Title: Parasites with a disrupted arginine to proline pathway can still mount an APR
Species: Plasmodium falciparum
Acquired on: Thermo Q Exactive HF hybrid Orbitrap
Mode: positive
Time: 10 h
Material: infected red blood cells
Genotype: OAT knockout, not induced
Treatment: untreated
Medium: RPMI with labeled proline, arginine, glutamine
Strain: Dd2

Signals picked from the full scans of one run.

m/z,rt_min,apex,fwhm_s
72.081,10.17,5.2e5,5
184.986,10.17,4.7e5,2
100.076,10.18,2.7e6,1
141.958,10.18,2.0e6,10
118.086,10.18,1.5e6,2
146.980,10.18,5.8e5,4
194.115,10.19,4.3e5,2
74.096,10.19,2.1e6,1
141.000,10.19,6.1e5,4
118.066,10.19,5.4e5,2
141.959,10.21,2.0e6,4
182.985,10.21,1.9e6,4
146.980,10.21,6.0e5,4
118.086,10.21,1.5e6,1
144.982,10.21,1.3e6,5
130.159,10.21,7.7e5,3
100.076,10.22,2.9e6,2
125.986,10.22,2.1e6,6
118.086,10.22,1.5e6,2
102.128,10.24,8.0e5,3
194.115,10.24,4.9e5,2
163.133,10.24,3.5e5,49
167.013,10.24,9.6e5,2
118.065,10.25,5.2e5,1
72.081,10.25,3.6e5,17
125.986,10.25,1.8e6,2
84.960,10.26,7.5e5,4
141.000,10.26,6.4e5,2
118.065,10.26,5.8e5,5
100.076,10.27,2.9e6,1
182.985,10.27,1.7e6,4
118.086,10.27,1.5e6,2
124.087,10.27,7.0e5,6
146.980,10.28,5.6e5,5
102.128,10.28,8.4e5,3
100.076,10.29,2.9e6,3
158.027,10.29,1.7e6,3
196.170,10.30,3.1e6,7
167.013,10.30,9.2e5,10
172.133,10.30,8.5e5,17
130.159,10.30,7.7e5,4
247.166,10.30,6.6e5,13
194.115,10.30,5.3e5,6
125.986,10.30,1.9e6,2
195.088,10.30,3.7e5,1
158.027,10.31,2.0e6,2
216.085,10.31,1.2e6,7
141.000,10.31,6.9e5,5
144.982,10.32,1.3e6,2
102.128,10.33,8.0e5,2
130.159,10.33,7.2e5,1
184.986,10.33,4.1e5,2
195.088,10.33,4.1e5,5
159.969,10.33,4.1e5,21
118.065,10.33,5.6e5,3
125.986,10.34,1.9e6,2
158.027,10.35,1.6e6,1
187.225,10.35,1.4e6,2
124.087,10.35,7.8e5,3
146.980,10.35,5.8e5,2
100.076,10.36,2.9e6,1
125.986,10.36,2.1e6,4
118.086,10.36,1.5e6,4
102.128,10.36,8.1e5,2
141.958,10.37,2.3e6,7
182.985,10.37,2.2e6,8
144.982,10.37,1.4e6,3
156.149,10.37,8.3e5,2
146.980,10.37,6.7e5,2
184.985,10.37,4.8e5,3
159.969,10.37,4.7e5,2
199.189,10.38,5.4e5,1
216.085,10.38,1.2e6,2
146.980,10.39,5.5e5,1
214.093,10.39,4.5e5,2
74.096,10.39,2.2e6,5
156.149,10.39,9.2e5,3
102.128,10.39,8.6e5,7
130.159,10.39,7.6e5,5
124.087,10.39,6.3e5,1
146.165,10.39,3.5e5,2
100.075,10.40,2.9e6,2
118.065,10.40,5.5e5,1
141.958,10.40,2.2e6,2
144.982,10.40,1.2e6,2
199.189,10.40,5.6e5,2
146.980,10.40,5.6e5,2
159.969,10.40,4.2e5,2
158.027,10.42,1.8e6,4
141.000,10.42,6.6e5,4
74.096,10.42,1.9e6,2
141.958,10.43,2.1e6,2
124.087,10.43,6.3e5,2
184.985,10.43,5.0e5,5
159.969,10.43,4.5e5,4
100.075,10.43,2.9e6,2
125.986,10.43,1.9e6,2
156.149,10.43,6.4e5,3
158.027,10.44,1.9e6,2
100.076,10.45,2.9e6,2
